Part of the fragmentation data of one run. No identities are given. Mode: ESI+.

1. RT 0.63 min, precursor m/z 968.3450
385.1232	5
403.1358	3
445.1414	2
517.1657	3
588.2025	47
589.2060	4
606.2131	17
607.2171	3
807.2774	11
897.3091	8
898.3133	2
948.7492	2
950.3374	11
968.3457	100

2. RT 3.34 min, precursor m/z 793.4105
171.1131	31
173.0925	28
187.1080	32
215.1032	28
237.1239	25
244.1297	18
286.1403	100
343.1980	19
357.1779	35
357.2133	31
385.2087	24
458.2253	26
557.2941	22
628.3314	81

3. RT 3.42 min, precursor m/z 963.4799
147.0768	19
215.1030	39
286.1403	100
294.1454	36
314.1712	21
357.1779	33
385.2090	31
411.2246	21
429.1985	24
440.2144	21
456.2466	19
500.2359	29
539.2834	28
610.3208	38

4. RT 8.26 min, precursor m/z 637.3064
147.1171	1
239.0473	2
337.0243	7
393.0869	11
394.0911	1
469.1187	11
470.1223	1
525.1810	65
526.1847	11
581.2441	100
582.2474	21
637.3059	8

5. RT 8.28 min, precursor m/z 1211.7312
187.1080	14
215.1031	30
268.1659	7
286.1400	17
314.1718	17
338.3059	70
437.3748	25
552.4013	100
553.4063	12
623.4747	7
651.4701	85
652.4729	11
722.5074	50
865.5632	7

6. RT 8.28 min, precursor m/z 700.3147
659.2884	100
660.2917	22
700.3151	14

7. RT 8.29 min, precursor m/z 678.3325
337.0241	3
393.0867	5
469.1183	4
525.1808	40
526.1841	6
581.2437	100
582.2470	19
637.3062	19
638.3096	4

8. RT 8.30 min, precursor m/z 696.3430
337.0246	2
393.0869	3
469.1181	3
525.1809	29
526.1844	4
581.2438	100
582.2473	17
637.3065	25
638.3099	6

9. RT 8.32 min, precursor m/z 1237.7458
187.1081	12
215.1031	34
286.1402	22
314.1716	19
336.3268	8
364.3217	83
463.3901	27
578.4176	100
579.4204	13
649.4918	12
677.4863	83
678.4897	12
748.5234	51
749.5279	7

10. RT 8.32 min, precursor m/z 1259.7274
109.9912	2
111.0599	2
350.2666	2
567.4211	2
622.3010	2
665.4835	3
666.4934	5
682.3182	23
683.3195	3
685.5580	2
778.1272	2
1099.7573	2
1199.7042	2
1259.7285	100

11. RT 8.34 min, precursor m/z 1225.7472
215.1032	13
229.1188	28
286.1399	14
314.1715	8
328.1877	11
338.3059	67
451.3900	23
566.4175	100
567.4199	11
637.4922	10
665.4861	80
666.4906	15
736.5235	47
737.5255	9

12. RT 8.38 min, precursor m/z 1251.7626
215.1031	14
229.1187	26
286.1401	18
314.1716	10
328.1870	12
336.3267	11
364.3217	85
477.4061	23
592.4333	100
593.4368	13
663.5065	12
691.5016	75
692.5045	13
762.5387	44

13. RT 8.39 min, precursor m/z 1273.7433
141.0107	1
215.1043	1
244.9431	1
312.2239	1
583.2515	2
593.6566	1
682.3180	28
683.3227	3
689.4290	1
696.3347	2
740.0267	1
775.6946	2
1213.7228	3
1273.7437	100

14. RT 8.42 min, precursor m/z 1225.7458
187.1080	11
215.1032	37
286.1400	18
314.1718	16
352.3217	68
385.2093	8
451.3900	22
566.4175	100
567.4213	10
637.4902	14
665.4860	80
666.4894	12
736.5234	49
737.5236	8

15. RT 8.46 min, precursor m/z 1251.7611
187.1081	13
215.1031	36
268.1662	7
286.1403	20
314.1714	17
350.3421	11
378.3374	93
477.4059	30
592.4331	100
593.4359	13
663.5065	13
691.5017	87
692.5049	10
762.5388	49

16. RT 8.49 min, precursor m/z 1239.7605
215.1031	13
229.1186	29
282.1808	10
286.1403	19
314.1714	11
328.1881	14
352.3216	73
465.4055	22
580.4329	100
581.4368	18
651.5090	13
679.5020	75
680.5062	17
750.5388	49

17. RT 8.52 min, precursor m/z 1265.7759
201.1238	9
215.1031	14
229.1187	26
286.1402	20
328.1873	12
350.3422	13
378.3372	90
491.4213	28
606.4487	100
607.4517	15
677.5234	13
705.5174	80
706.5209	12
776.5540	45

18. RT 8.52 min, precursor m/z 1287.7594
152.0540	3
217.0949	3
232.1881	3
314.9314	3
340.7275	3
393.9404	3
459.0690	3
580.4348	3
682.3179	33
683.3239	5
750.5412	4
775.6434	3
1183.2545	3
1287.7603	100

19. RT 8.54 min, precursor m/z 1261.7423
118.1547	1
366.3361	1
510.5444	1
532.1286	1
544.6157	1
622.2979	2
681.5112	1
682.3181	29
683.3212	5
944.1780	1
1172.4478	1
1201.7242	3
1202.7212	1
1261.7435	100

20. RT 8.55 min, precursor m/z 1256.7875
187.1082	10
215.1029	25
286.1399	14
314.1715	17
366.3373	71
465.4061	25
580.4328	100
581.4370	12
651.5061	13
679.5018	93
680.5045	13
750.5387	72
751.5420	13
893.5948	10

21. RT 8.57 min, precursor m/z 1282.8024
187.1080	10
215.1030	36
286.1400	22
314.1713	17
392.3529	76
491.4213	29
606.4488	100
607.4520	12
677.5223	13
705.5172	95
706.5209	10
776.5539	67
777.5545	11
919.6138	9

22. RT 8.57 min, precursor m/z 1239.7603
187.1080	10
215.1031	34
286.1402	20
314.1713	16
366.3374	70
385.2083	7
465.4057	28
580.4332	100
581.4340	9
651.5051	11
679.5017	68
680.5054	11
750.5381	51
751.5421	9

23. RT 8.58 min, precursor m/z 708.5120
109.1012	3
123.0418	3
123.0807	2
395.3774	2
404.0150	2
439.2054	4
495.2667	57
496.2702	10
551.3293	100
552.3336	18
607.3921	58
608.3970	18
663.4556	14
664.4562	5

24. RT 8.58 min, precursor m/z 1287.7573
161.0925	6
314.8995	4
366.3374	6
367.3419	4
479.4222	4
551.1362	3
594.4508	6
595.4526	11
682.3177	31
693.5203	7
694.5232	8
765.5558	7
1227.7324	6
1287.7595	100

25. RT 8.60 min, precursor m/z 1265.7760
187.1080	12
215.1031	35
286.1401	24
314.1714	22
364.3580	11
392.3529	97
393.3565	10
491.4215	30
606.4487	100
607.4518	12
677.5220	13
705.5173	86
706.5214	13
776.5538	48

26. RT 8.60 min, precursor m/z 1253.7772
215.1031	16
229.1187	30
282.1817	11
286.1402	15
314.1716	12
328.1871	12
366.3372	86
479.4214	24
594.4486	100
595.4515	13
665.5225	10
693.5174	79
694.5213	15
764.5542	49

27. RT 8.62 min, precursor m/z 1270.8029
201.1233	8
215.1033	13
229.1187	23
286.1402	15
314.1716	10
366.3374	69
479.4215	29
594.4492	100
595.4506	16
693.5173	99
694.5189	15
764.5557	66
765.5601	15
907.6098	9

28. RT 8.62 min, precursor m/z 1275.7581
162.1506	2
204.8364	2
314.8879	3
314.9022	2
585.6370	2
682.3176	23
683.3228	4
765.5641	2
788.9785	2
1145.2640	2
1157.2653	2
1161.4712	2
1215.7432	2
1275.7594	100

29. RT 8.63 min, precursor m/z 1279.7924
215.1031	16
229.1187	27
282.1816	9
286.1402	21
328.1874	11
364.3579	14
392.3528	95
505.4373	27
620.4645	100
621.4677	10
691.5390	10
719.5329	79
720.5359	12
790.5704	45

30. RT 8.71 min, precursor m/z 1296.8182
187.1078	8
215.1031	25
286.1399	19
314.1720	20
406.3684	79
505.4382	26
620.4648	100
621.4663	15
691.5345	11
719.5324	83
720.5346	15
790.5693	66
791.5724	12
933.6283	11

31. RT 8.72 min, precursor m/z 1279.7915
187.1082	9
215.1030	44
286.1398	22
314.1717	20
378.3732	11
406.3684	98
407.3726	8
505.4370	35
620.4642	100
621.4675	10
691.5353	12
719.5332	84
720.5377	11
790.5701	37

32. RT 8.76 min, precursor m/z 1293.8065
215.1030	15
229.1186	27
286.1402	17
314.1712	11
328.1876	13
378.3738	19
406.3687	100
519.4528	26
634.4802	89
635.4822	10
705.5538	10
733.5487	71
734.5510	13
804.5853	35

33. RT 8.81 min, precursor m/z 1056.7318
296.1977	21
365.2195	14
368.3540	17
383.2283	13
447.2610	14
465.3692	41
526.3024	18
550.4576	19
578.4555	14
615.3891	14
625.3722	66
643.3825	100
644.3831	16
661.3909	15

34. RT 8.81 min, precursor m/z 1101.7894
296.1973	14
368.3530	10
383.2296	8
409.2818	8
447.2608	8
465.3696	24
526.3033	14
550.4579	9
578.4536	11
625.3722	51
626.3757	7
643.3825	100
644.3856	17
661.3933	22

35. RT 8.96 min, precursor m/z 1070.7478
215.1396	11
296.1974	20
382.3687	19
410.3637	11
447.2614	12
479.3854	33
526.3030	17
564.4752	16
592.4684	12
615.3875	11
625.3721	60
643.3828	100
644.3854	16
661.3927	18

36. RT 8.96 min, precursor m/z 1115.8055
296.1974	11
382.3686	11
383.2291	8
409.2816	9
479.3846	25
526.3020	12
564.4745	8
592.4689	15
615.3873	8
625.3724	48
626.3743	8
643.3828	100
644.3853	16
661.3931	27

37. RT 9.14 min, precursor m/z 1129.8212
296.1975	11
396.3847	9
424.3788	7
447.2607	8
493.4008	23
526.3033	16
544.3141	10
578.4897	9
606.4854	10
615.3875	7
625.3718	46
643.3824	100
644.3848	13
661.3930	22

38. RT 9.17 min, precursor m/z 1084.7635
215.1395	14
296.1973	18
383.2296	11
396.3841	16
424.3796	13
447.2609	14
493.4007	37
526.3033	21
578.4895	18
606.4852	20
625.3719	63
643.3823	100
644.3856	16
661.3937	24

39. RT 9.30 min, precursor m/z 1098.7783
197.1288	17
310.2128	23
314.9365	19
314.9588	16
314.9843	17
396.3839	19
493.4014	36
526.3024	35
544.3143	22
578.4896	22
629.3649	18
639.3872	65
657.3984	100
658.4010	20

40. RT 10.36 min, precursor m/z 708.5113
149.0911	2
276.2745	2
311.9342	2
403.3110	2
419.3127	2
439.2035	5
495.2668	64
496.2688	6
551.3293	100
552.3319	18
607.3921	57
608.3964	12
663.4558	16
664.4534	2

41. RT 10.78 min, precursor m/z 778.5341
158.9643	5
167.9801	7
181.9956	35
226.9518	13
240.9676	4
362.9277	3
415.2232	9
437.2055	4
457.2674	3
480.2473	7
623.5614	5
721.4767	16
722.4786	4
778.5347	100

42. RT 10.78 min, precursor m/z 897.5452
158.9645	3
226.9519	10
240.9672	3
268.9797	2
286.9909	100
287.9942	5
305.0018	4
328.0174	3
362.9275	2
437.2050	2
735.4955	1
762.5040	5
778.5350	2
897.5453	32

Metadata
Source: Streptomyces sp.
Instrument: Q Exactive
Extract: methanol
Medium: ISP-2 agar
Material: culture extract
Time: 14 days
Method: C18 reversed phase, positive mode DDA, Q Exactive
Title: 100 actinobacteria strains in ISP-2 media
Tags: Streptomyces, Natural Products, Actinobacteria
